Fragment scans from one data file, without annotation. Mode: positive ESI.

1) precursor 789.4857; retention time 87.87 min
| m/z | rel. int. |
|---|---|
| 104.105 | 12 |
| 116.050 | 5 |
| 159.117 | 4 |
| 171.115 | 9 |
| 179.926 | 5 |
| 184.071 | 12 |
| 401.149 | 8 |
| 493.243 | 4 |
| 505.243 | 7 |
| 519.261 | 100 |
| 520.259 | 6 |
| 531.790 | 6 |
| 547.290 | 4 |
| 614.414 | 5 |
| 649.528 | 7 |
| 711.536 | 10 |
| 712.543 | 10 |
| 713.554 | 5 |
| 733.999 | 5 |
| 743.477 | 24 |
| 744.478 | 5 |
| 746.479 | 8 |
| 749.565 | 4 |
| 757.499 | 4 |
| 757.553 | 10 |
| 771.508 | 7 |
| 780.532 | 5 |
| 789.485 | 100 |

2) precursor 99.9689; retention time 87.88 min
| m/z | rel. int. |
|---|---|
| 44.050 | 100 |
| 55.019 | 3 |
| 55.055 | 69 |
| 55.077 | 3 |
| 58.030 | 19 |
| 71.928 | 13 |
| 72.081 | 20 |
| 72.936 | 18 |
| 80.973 | 5 |
| 82.066 | 23 |
| 82.085 | 4 |

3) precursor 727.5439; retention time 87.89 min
| m/z | rel. int. |
|---|---|
| 86.097 | 3 |
| 124.999 | 3 |
| 184.073 | 100 |
| 185.076 | 2 |
| 362.156 | 2 |
| 668.433 | 5 |

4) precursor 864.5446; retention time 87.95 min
| m/z | rel. int. |
|---|---|
| 86.096 | 2 |
| 184.072 | 7 |
| 502.336 | 2 |
| 603.734 | 3 |
| 613.469 | 4 |
| 663.490 | 2 |
| 677.373 | 2 |
| 681.501 | 3 |
| 736.457 | 5 |
| 737.465 | 5 |
| 745.482 | 5 |
| 759.453 | 4 |
| 796.543 | 100 |
| 797.543 | 13 |
| 804.549 | 15 |
| 805.491 | 9 |
| 846.619 | 2 |

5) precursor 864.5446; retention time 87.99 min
| m/z | rel. int. |
|---|---|
| 71.049 | 4 |
| 146.980 | 6 |
| 184.072 | 18 |
| 542.294 | 3 |
| 621.478 | 5 |
| 681.483 | 4 |
| 711.531 | 4 |
| 736.452 | 6 |
| 737.464 | 8 |
| 745.471 | 4 |
| 759.445 | 4 |
| 796.544 | 53 |
| 797.554 | 4 |
| 798.532 | 4 |
| 803.794 | 3 |
| 804.481 | 3 |
| 804.550 | 22 |
| 805.486 | 19 |
| 805.555 | 6 |
| 809.975 | 3 |
| 818.516 | 5 |
| 828.508 | 3 |
| 846.606 | 5 |
| 847.583 | 3 |
| 848.499 | 4 |
| 848.566 | 8 |
| 849.573 | 4 |
| 864.555 | 100 |

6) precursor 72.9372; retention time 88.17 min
| m/z | rel. int. |
|---|---|
| 42.035 | 10 |
| 44.050 | 55 |
| 44.996 | 5 |
| 45.034 | 12 |
| 55.054 | 11 |
| 55.935 | 100 |
| 57.500 | 4 |
| 72.937 | 85 |

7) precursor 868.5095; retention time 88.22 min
| m/z | rel. int. |
|---|---|
| 57.072 | 3 |
| 86.095 | 11 |
| 93.070 | 2 |
| 184.072 | 3 |
| 617.457 | 4 |
| 741.442 | 9 |
| 742.443 | 5 |
| 779.502 | 2 |
| 800.518 | 100 |
| 801.523 | 20 |
| 809.471 | 3 |
| 822.490 | 2 |
| 850.597 | 3 |

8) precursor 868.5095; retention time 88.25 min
| m/z | rel. int. |
|---|---|
| 86.096 | 22 |
| 146.980 | 9 |
| 184.073 | 62 |
| 285.954 | 12 |
| 295.200 | 8 |
| 315.157 | 7 |
| 449.208 | 10 |
| 529.019 | 7 |
| 539.239 | 6 |
| 543.535 | 11 |
| 545.506 | 9 |
| 546.254 | 12 |
| 570.354 | 7 |
| 571.482 | 10 |
| 593.435 | 9 |
| 610.340 | 8 |
| 617.468 | 12 |
| 667.513 | 6 |
| 741.443 | 14 |
| 752.521 | 5 |
| 780.555 | 11 |
| 800.519 | 100 |
| 801.512 | 19 |
| 806.579 | 7 |
| 808.581 | 7 |
| 809.473 | 8 |
| 823.190 | 6 |
| 836.613 | 7 |

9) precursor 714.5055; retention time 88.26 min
| m/z | rel. int. |
|---|---|
| 83.085 | 4 |
| 95.086 | 2 |
| 119.086 | 2 |
| 146.980 | 8 |
| 184.072 | 100 |
| 531.434 | 12 |
| 531.486 | 3 |
| 600.419 | 3 |
| 655.427 | 14 |
| 655.482 | 3 |
| 714.501 | 62 |

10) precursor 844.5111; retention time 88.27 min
| m/z | rel. int. |
|---|---|
| 86.097 | 3 |
| 146.981 | 3 |
| 593.453 | 5 |
| 661.478 | 2 |
| 717.447 | 10 |
| 776.520 | 100 |
| 777.521 | 13 |
| 785.478 | 3 |

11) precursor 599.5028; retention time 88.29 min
| m/z | rel. int. |
|---|---|
| 45.035 | 16 |
| 125.060 | 6 |
| 143.088 | 6 |
| 187.148 | 4 |
| 206.055 | 7 |
| 249.181 | 6 |
| 257.189 | 5 |
| 261.227 | 3 |
| 262.244 | 4 |
| 264.264 | 3 |
| 271.110 | 4 |
| 301.214 | 51 |
| 303.224 | 11 |
| 304.228 | 6 |
| 317.241 | 10 |
| 319.225 | 27 |
| 321.238 | 100 |
| 321.292 | 4 |
| 322.248 | 7 |
| 334.246 | 10 |
| 365.236 | 6 |
| 427.355 | 10 |
| 437.373 | 8 |
| 525.473 | 6 |
| 543.462 | 17 |
| 556.475 | 4 |
| 567.386 | 7 |
| 583.460 | 5 |

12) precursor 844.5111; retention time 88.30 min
| m/z | rel. int. |
|---|---|
| 146.980 | 3 |
| 184.073 | 4 |
| 593.454 | 6 |
| 661.483 | 3 |
| 717.443 | 11 |
| 776.518 | 100 |
| 777.522 | 23 |
| 785.478 | 3 |

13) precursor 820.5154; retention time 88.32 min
| m/z | rel. int. |
|---|---|
| 86.096 | 3 |
| 146.981 | 5 |
| 184.072 | 2 |
| 569.453 | 5 |
| 693.443 | 9 |
| 752.518 | 100 |
| 753.521 | 17 |
| 761.474 | 2 |

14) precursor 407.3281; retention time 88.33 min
| m/z | rel. int. |
|---|---|
| 95.083 | 8 |
| 100.058 | 42 |
| 109.099 | 15 |
| 140.997 | 46 |
| 207.063 | 63 |
| 223.123 | 91 |
| 223.171 | 3 |
| 232.053 | 66 |
| 247.948 | 100 |
| 248.005 | 6 |
| 279.014 | 67 |
| 407.334 | 12 |

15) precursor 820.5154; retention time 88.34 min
| m/z | rel. int. |
|---|---|
| 86.096 | 2 |
| 146.981 | 4 |
| 569.451 | 5 |
| 693.446 | 11 |
| 694.449 | 2 |
| 752.518 | 100 |
| 753.521 | 15 |
| 820.520 | 11 |

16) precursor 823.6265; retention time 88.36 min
| m/z | rel. int. |
|---|---|
| 86.096 | 3 |
| 105.107 | 3 |
| 184.072 | 30 |
| 185.077 | 2 |
| 334.203 | 3 |
| 476.175 | 2 |
| 498.214 | 2 |
| 547.469 | 3 |
| 640.501 | 4 |
| 640.558 | 21 |
| 641.457 | 2 |
| 641.504 | 2 |
| 641.573 | 2 |
| 696.450 | 2 |
| 717.448 | 2 |
| 753.518 | 2 |
| 754.525 | 2 |
| 755.526 | 13 |
| 756.527 | 3 |
| 763.496 | 2 |
| 764.493 | 3 |
| 764.554 | 38 |
| 765.503 | 4 |
| 765.557 | 6 |
| 806.561 | 2 |
| 806.601 | 2 |
| 821.494 | 2 |
| 823.626 | 100 |

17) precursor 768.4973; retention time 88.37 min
| m/z | rel. int. |
|---|---|
| 71.072 | 1 |
| 86.096 | 8 |
| 95.086 | 1 |
| 97.062 | 1 |
| 162.955 | 15 |
| 184.071 | 9 |
| 185.073 | 3 |
| 261.222 | 2 |
| 310.308 | 6 |
| 354.276 | 1 |
| 358.211 | 2 |
| 361.270 | 2 |
| 392.286 | 1 |
| 478.328 | 2 |
| 547.471 | 2 |
| 585.427 | 2 |
| 609.507 | 1 |
| 626.514 | 1 |
| 627.516 | 2 |
| 709.418 | 36 |
| 709.490 | 3 |
| 710.422 | 5 |
| 710.497 | 1 |
| 745.026 | 2 |
| 745.523 | 1 |
| 752.521 | 2 |
| 753.518 | 1 |
| 768.494 | 100 |

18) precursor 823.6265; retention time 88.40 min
| m/z | rel. int. |
|---|---|
| 57.070 | 4 |
| 86.095 | 26 |
| 146.982 | 6 |
| 184.072 | 50 |
| 185.076 | 3 |
| 303.985 | 3 |
| 451.291 | 2 |
| 478.231 | 4 |
| 503.497 | 3 |
| 640.486 | 4 |
| 640.561 | 23 |
| 641.574 | 4 |
| 683.403 | 3 |
| 752.520 | 3 |
| 753.522 | 4 |
| 755.525 | 21 |
| 756.534 | 3 |
| 764.491 | 15 |
| 764.555 | 37 |
| 765.495 | 7 |
| 765.555 | 13 |
| 777.469 | 3 |
| 791.574 | 3 |
| 805.558 | 4 |
| 806.577 | 5 |
| 806.609 | 5 |
| 820.533 | 4 |
| 823.625 | 100 |

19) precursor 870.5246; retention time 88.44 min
| m/z | rel. int. |
|---|---|
| 146.980 | 4 |
| 184.072 | 2 |
| 586.240 | 3 |
| 619.465 | 3 |
| 743.460 | 9 |
| 802.535 | 100 |
| 803.536 | 16 |
| 870.526 | 12 |

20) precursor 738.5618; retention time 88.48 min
| m/z | rel. int. |
|---|---|
| 86.096 | 9 |
| 87.099 | 1 |
| 146.981 | 5 |
| 184.072 | 13 |
| 542.485 | 1 |
| 554.490 | 2 |
| 555.493 | 14 |
| 569.451 | 1 |
| 597.486 | 6 |
| 666.484 | 3 |
| 678.483 | 4 |
| 679.486 | 42 |
| 680.487 | 3 |
| 693.441 | 2 |
| 725.556 | 8 |
| 726.559 | 2 |
| 738.558 | 100 |

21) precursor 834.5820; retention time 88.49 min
| m/z | rel. int. |
|---|---|
| 71.072 | 1 |
| 86.097 | 8 |
| 146.982 | 2 |
| 184.073 | 12 |
| 520.337 | 2 |
| 566.322 | 1 |
| 651.501 | 10 |
| 652.506 | 2 |
| 775.500 | 32 |
| 776.500 | 5 |
| 816.588 | 8 |
| 817.593 | 1 |
| 834.576 | 100 |

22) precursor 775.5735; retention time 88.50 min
| m/z | rel. int. |
|---|---|
| 57.071 | 1 |
| 71.073 | 1 |
| 85.101 | 1 |
| 86.097 | 14 |
| 129.054 | 2 |
| 133.101 | 2 |
| 135.116 | 1 |
| 146.980 | 5 |
| 184.073 | 6 |
| 307.298 | 1 |
| 383.260 | 2 |
| 384.259 | 5 |
| 385.273 | 9 |
| 392.291 | 6 |
| 393.294 | 3 |
| 570.512 | 1 |
| 571.461 | 1 |
| 586.683 | 1 |
| 592.506 | 15 |
| 593.453 | 12 |
| 634.523 | 1 |
| 635.537 | 4 |
| 666.477 | 4 |
| 716.497 | 37 |
| 717.446 | 21 |
| 725.553 | 7 |
| 726.557 | 2 |
| 775.569 | 100 |

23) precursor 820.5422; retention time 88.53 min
| m/z | rel. int. |
|---|---|
| 86.096 | 4 |
| 146.981 | 7 |
| 184.072 | 6 |
| 185.077 | 3 |
| 217.187 | 2 |
| 569.452 | 7 |
| 637.482 | 15 |
| 638.483 | 2 |
| 693.444 | 11 |
| 694.444 | 2 |
| 752.518 | 81 |
| 753.523 | 12 |
| 761.475 | 29 |
| 762.474 | 4 |
| 820.547 | 100 |

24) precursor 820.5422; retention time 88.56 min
| m/z | rel. int. |
|---|---|
| 86.097 | 22 |
| 87.100 | 3 |
| 184.072 | 41 |
| 267.080 | 4 |
| 296.023 | 4 |
| 313.236 | 3 |
| 476.316 | 3 |
| 502.327 | 5 |
| 518.318 | 8 |
| 557.803 | 5 |
| 586.839 | 4 |
| 597.488 | 5 |
| 637.477 | 27 |
| 668.910 | 4 |
| 675.465 | 5 |
| 676.455 | 3 |
| 693.442 | 11 |
| 724.276 | 3 |
| 725.561 | 3 |
| 737.483 | 4 |
| 752.518 | 58 |
| 753.514 | 6 |
| 761.470 | 47 |
| 762.475 | 6 |
| 767.579 | 6 |
| 789.558 | 4 |
| 814.535 | 5 |
| 820.546 | 100 |

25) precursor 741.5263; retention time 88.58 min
| m/z | rel. int. |
|---|---|
| 58.066 | 3 |
| 86.095 | 5 |
| 104.107 | 3 |
| 146.981 | 10 |
| 147.064 | 3 |
| 162.952 | 5 |
| 184.073 | 76 |
| 304.250 | 2 |
| 336.184 | 2 |
| 344.264 | 4 |
| 360.964 | 2 |
| 363.158 | 6 |
| 391.350 | 3 |
| 420.045 | 4 |
| 481.270 | 3 |
| 481.777 | 6 |
| 502.327 | 2 |
| 536.477 | 4 |
| 557.458 | 2 |
| 558.453 | 11 |
| 600.496 | 3 |
| 620.197 | 4 |
| 621.197 | 2 |
| 666.489 | 3 |
| 681.435 | 4 |
| 682.454 | 45 |
| 683.459 | 4 |
| 741.524 | 100 |

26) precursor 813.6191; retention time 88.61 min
| m/z | rel. int. |
|---|---|
| 71.071 | 6 |
| 86.094 | 11 |
| 184.072 | 88 |
| 185.075 | 23 |
| 632.080 | 3 |
| 781.554 | 26 |
| 782.524 | 5 |
| 795.598 | 100 |
| 796.621 | 17 |

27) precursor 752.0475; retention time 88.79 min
| m/z | rel. int. |
|---|---|
| 44.050 | 2 |
| 79.053 | 3 |
| 81.071 | 4 |
| 86.096 | 17 |
| 146.981 | 21 |
| 218.917 | 3 |
| 360.257 | 5 |
| 392.294 | 4 |
| 393.289 | 3 |
| 520.494 | 2 |
| 542.493 | 11 |
| 569.459 | 2 |
| 573.485 | 2 |
| 595.470 | 12 |
| 596.473 | 3 |
| 610.489 | 9 |
| 611.493 | 6 |
| 622.414 | 2 |
| 666.483 | 28 |
| 667.372 | 2 |
| 667.485 | 12 |
| 693.455 | 3 |
| 719.461 | 17 |
| 720.468 | 4 |
| 725.557 | 100 |
| 726.559 | 26 |

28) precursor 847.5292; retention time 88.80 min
| m/z | rel. int. |
|---|---|
| 184.072 | 7 |
| 324.997 | 2 |
| 596.474 | 9 |
| 720.468 | 9 |
| 721.465 | 2 |
| 779.539 | 100 |
| 780.535 | 12 |
| 801.488 | 2 |
| 829.591 | 2 |
| 847.534 | 11 |

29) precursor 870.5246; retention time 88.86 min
| m/z | rel. int. |
|---|---|
| 83.084 | 3 |
| 86.097 | 11 |
| 184.072 | 5 |
| 375.143 | 2 |
| 527.277 | 3 |
| 574.472 | 3 |
| 586.240 | 2 |
| 617.270 | 3 |
| 619.473 | 12 |
| 620.460 | 3 |
| 689.748 | 2 |
| 693.458 | 3 |
| 743.461 | 18 |
| 748.354 | 3 |
| 778.535 | 4 |
| 792.313 | 2 |
| 802.533 | 100 |
| 803.536 | 17 |
| 811.552 | 2 |
| 824.457 | 3 |
| 836.533 | 3 |
| 870.521 | 14 |

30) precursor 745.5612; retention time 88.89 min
| m/z | rel. int. |
|---|---|
| 86.097 | 2 |
| 184.072 | 100 |
| 185.076 | 13 |
| 745.557 | 34 |

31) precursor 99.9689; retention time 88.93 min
| m/z | rel. int. |
|---|---|
| 41.039 | 37 |
| 44.051 | 95 |
| 55.056 | 63 |
| 56.935 | 80 |
| 56.955 | 9 |
| 70.064 | 28 |
| 71.929 | 95 |
| 72.080 | 84 |
| 72.938 | 100 |
| 81.977 | 52 |

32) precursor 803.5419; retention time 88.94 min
| m/z | rel. int. |
|---|---|
| 57.071 | 1 |
| 86.096 | 7 |
| 146.981 | 4 |
| 184.073 | 11 |
| 598.491 | 2 |
| 619.468 | 3 |
| 620.473 | 12 |
| 621.476 | 1 |
| 743.460 | 2 |
| 744.466 | 21 |
| 745.469 | 2 |
| 803.540 | 100 |

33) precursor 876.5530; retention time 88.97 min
| m/z | rel. int. |
|---|---|
| 71.048 | 2 |
| 71.072 | 4 |
| 85.102 | 1 |
| 86.095 | 5 |
| 105.069 | 3 |
| 146.980 | 8 |
| 184.068 | 2 |
| 191.110 | 1 |
| 513.767 | 1 |
| 576.260 | 3 |
| 693.485 | 11 |
| 694.165 | 1 |
| 694.450 | 1 |
| 743.458 | 3 |
| 778.526 | 1 |
| 805.543 | 2 |
| 816.584 | 1 |
| 817.478 | 32 |
| 817.791 | 2 |
| 818.228 | 1 |
| 818.480 | 5 |
| 822.480 | 3 |
| 830.545 | 1 |
| 841.458 | 2 |
| 876.552 | 100 |

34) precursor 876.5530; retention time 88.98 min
| m/z | rel. int. |
|---|---|
| 86.095 | 17 |
| 119.081 | 2 |
| 184.068 | 1 |
| 531.257 | 3 |
| 546.452 | 3 |
| 693.476 | 14 |
| 694.498 | 2 |
| 695.017 | 1 |
| 728.504 | 2 |
| 802.531 | 3 |
| 803.541 | 2 |
| 816.577 | 1 |
| 817.474 | 23 |
| 818.459 | 1 |
| 818.525 | 1 |
| 876.553 | 100 |

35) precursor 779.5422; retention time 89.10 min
| m/z | rel. int. |
|---|---|
| 86.097 | 5 |
| 146.982 | 6 |
| 184.072 | 100 |
| 596.473 | 7 |
| 720.465 | 12 |
| 779.538 | 66 |

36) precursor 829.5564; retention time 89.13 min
| m/z | rel. int. |
|---|---|
| 56.051 | 1 |
| 86.097 | 5 |
| 87.098 | 1 |
| 98.985 | 1 |
| 109.099 | 1 |
| 146.981 | 6 |
| 147.982 | 1 |
| 184.073 | 16 |
| 547.289 | 1 |
| 624.499 | 1 |
| 645.484 | 3 |
| 646.487 | 12 |
| 647.492 | 1 |
| 769.476 | 2 |
| 770.480 | 17 |
| 771.485 | 1 |
| 829.553 | 100 |

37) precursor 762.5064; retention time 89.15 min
| m/z | rel. int. |
|---|---|
| 86.093 | 13 |
| 104.104 | 6 |
| 120.968 | 56 |
| 164.006 | 39 |
| 184.070 | 23 |
| 185.068 | 32 |
| 186.074 | 5 |
| 225.055 | 4 |
| 371.098 | 14 |
| 439.221 | 12 |
| 478.320 | 9 |
| 482.262 | 15 |
| 483.651 | 5 |
| 528.507 | 12 |
| 530.354 | 13 |
| 599.497 | 8 |
| 600.504 | 7 |
| 621.485 | 12 |
| 622.013 | 8 |
| 638.240 | 10 |
| 664.897 | 4 |
| 703.474 | 7 |
| 704.457 | 18 |
| 719.458 | 24 |
| 720.963 | 4 |
| 745.560 | 20 |
| 757.542 | 3 |
| 762.512 | 100 |

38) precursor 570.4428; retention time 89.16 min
| m/z | rel. int. |
|---|---|
| 55.055 | 51 |
| 81.069 | 48 |
| 89.056 | 39 |
| 109.099 | 28 |
| 119.084 | 46 |
| 121.097 | 51 |
| 159.114 | 62 |
| 162.137 | 23 |
| 171.113 | 37 |
| 173.125 | 42 |
| 195.112 | 29 |
| 210.135 | 15 |
| 211.149 | 17 |
| 212.155 | 18 |
| 213.159 | 55 |
| 227.178 | 15 |
| 261.158 | 78 |
| 291.209 | 100 |
| 305.224 | 54 |
| 343.236 | 33 |
| 351.254 | 16 |
| 357.256 | 14 |
| 363.261 | 51 |
| 387.246 | 18 |
| 481.371 | 39 |
| 495.103 | 28 |
| 530.301 | 44 |
| 552.425 | 31 |

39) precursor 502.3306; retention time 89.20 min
| m/z | rel. int. |
|---|---|
| 86.096 | 25 |
| 87.044 | 7 |
| 163.008 | 6 |
| 361.271 | 1 |
| 443.249 | 14 |
| 502.326 | 100 |

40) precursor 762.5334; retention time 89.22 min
| m/z | rel. int. |
|---|---|
| 85.100 | 29 |
| 100.107 | 16 |
| 120.964 | 32 |
| 164.007 | 25 |
| 316.144 | 19 |
| 579.469 | 24 |
| 599.496 | 10 |
| 621.381 | 12 |
| 686.189 | 5 |
| 703.470 | 30 |
| 703.792 | 16 |
| 704.605 | 8 |
| 719.413 | 10 |
| 762.534 | 100 |

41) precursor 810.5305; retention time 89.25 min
| m/z | rel. int. |
|---|---|
| 67.054 | 5 |
| 69.069 | 3 |
| 95.085 | 3 |
| 119.085 | 4 |
| 121.100 | 4 |
| 161.129 | 5 |
| 184.073 | 15 |
| 205.190 | 4 |
| 335.168 | 3 |
| 363.964 | 3 |
| 443.255 | 5 |
| 444.255 | 6 |
| 470.275 | 3 |
| 480.335 | 2 |
| 500.287 | 4 |
| 502.326 | 100 |
| 503.330 | 38 |
| 504.338 | 4 |
| 520.236 | 11 |
| 528.340 | 6 |
| 529.784 | 3 |
| 558.248 | 9 |
| 599.505 | 9 |
| 600.506 | 7 |
| 669.904 | 6 |
| 670.413 | 8 |
| 804.542 | 4 |
| 810.530 | 16 |

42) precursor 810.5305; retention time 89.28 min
| m/z | rel. int. |
|---|---|
| 86.096 | 10 |
| 91.050 | 4 |
| 125.001 | 11 |
| 184.072 | 35 |
| 185.075 | 4 |
| 239.000 | 4 |
| 352.038 | 5 |
| 365.975 | 7 |
| 366.056 | 6 |
| 499.170 | 4 |
| 502.329 | 100 |
| 503.333 | 37 |
| 504.336 | 6 |
| 508.365 | 4 |
| 511.279 | 3 |
| 518.230 | 3 |
| 519.246 | 8 |
| 529.339 | 6 |
| 558.254 | 12 |
| 599.502 | 9 |
| 600.518 | 5 |
| 669.915 | 3 |
| 670.412 | 18 |
| 683.427 | 3 |
| 770.508 | 3 |
| 774.292 | 5 |
| 792.581 | 4 |
| 804.539 | 9 |

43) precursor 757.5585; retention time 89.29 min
| m/z | rel. int. |
|---|---|
| 184.072 | 100 |
| 185.075 | 16 |
| 757.556 | 52 |

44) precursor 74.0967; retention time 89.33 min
| m/z | rel. int. |
|---|---|
| 42.033 | 16 |
| 46.066 | 100 |
| 46.095 | 3 |
| 74.096 | 35 |

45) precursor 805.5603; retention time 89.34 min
| m/z | rel. int. |
|---|---|
| 86.097 | 5 |
| 146.982 | 4 |
| 184.073 | 100 |
| 622.488 | 6 |
| 746.481 | 9 |
| 805.554 | 54 |

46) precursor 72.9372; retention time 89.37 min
| m/z | rel. int. |
|---|---|
| 55.935 | 33 |
| 57.058 | 43 |
| 57.086 | 2 |
| 72.936 | 100 |

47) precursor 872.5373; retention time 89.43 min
| m/z | rel. int. |
|---|---|
| 86.099 | 6 |
| 184.073 | 5 |
| 233.226 | 3 |
| 282.989 | 3 |
| 323.008 | 2 |
| 324.997 | 5 |
| 621.484 | 7 |
| 745.471 | 9 |
| 804.552 | 100 |
| 805.553 | 16 |
| 872.533 | 13 |

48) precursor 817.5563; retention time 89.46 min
| m/z | rel. int. |
|---|---|
| 45.033 | 2 |
| 86.097 | 17 |
| 146.981 | 8 |
| 184.072 | 39 |
| 342.001 | 2 |
| 515.243 | 2 |
| 533.279 | 3 |
| 550.324 | 3 |
| 579.249 | 3 |
| 621.484 | 4 |
| 634.491 | 15 |
| 645.487 | 3 |
| 646.501 | 2 |
| 647.486 | 3 |
| 669.906 | 3 |
| 717.678 | 3 |
| 745.475 | 2 |
| 754.531 | 2 |
| 755.534 | 2 |
| 757.482 | 4 |
| 758.474 | 18 |
| 769.479 | 3 |
| 770.474 | 3 |
| 804.549 | 15 |
| 805.554 | 17 |
| 806.574 | 4 |
| 807.570 | 2 |
| 817.552 | 100 |

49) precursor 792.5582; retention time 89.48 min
| m/z | rel. int. |
|---|---|
| 86.097 | 8 |
| 146.981 | 10 |
| 184.074 | 2 |
| 587.500 | 2 |
| 609.483 | 10 |
| 610.481 | 1 |
| 645.475 | 1 |
| 733.475 | 22 |
| 734.476 | 3 |
| 754.534 | 2 |
| 755.534 | 1 |
| 756.543 | 1 |
| 782.564 | 1 |
| 792.551 | 100 |

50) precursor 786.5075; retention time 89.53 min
| m/z | rel. int. |
|---|---|
| 41.039 | 1 |
| 81.070 | 1 |
| 86.096 | 1 |
| 87.100 | 1 |
| 104.105 | 1 |
| 111.078 | 1 |
| 120.966 | 2 |
| 145.996 | 1 |
| 164.008 | 12 |
| 184.072 | 6 |
| 185.075 | 2 |
| 186.075 | 1 |
| 187.082 | 1 |
| 415.222 | 1 |
| 478.328 | 1 |
| 487.222 | 2 |
| 527.332 | 1 |
| 603.478 | 1 |
| 623.500 | 3 |
| 645.484 | 15 |
| 646.477 | 2 |
| 663.496 | 1 |
| 726.848 | 1 |
| 727.466 | 6 |
| 728.466 | 1 |
| 743.461 | 16 |
| 744.467 | 2 |
| 786.506 | 100 |

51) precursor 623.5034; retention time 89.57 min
| m/z | rel. int. |
|---|---|
| 67.052 | 22 |
| 71.089 | 71 |
| 93.070 | 42 |
| 123.113 | 23 |
| 221.134 | 18 |
| 515.208 | 15 |
| 623.498 | 100 |

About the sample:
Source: Homo sapiens
Acquired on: 6545 Q-TOF LC/MS
Data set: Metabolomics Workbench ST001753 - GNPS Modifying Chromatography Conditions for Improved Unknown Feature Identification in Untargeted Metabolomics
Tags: GNPS
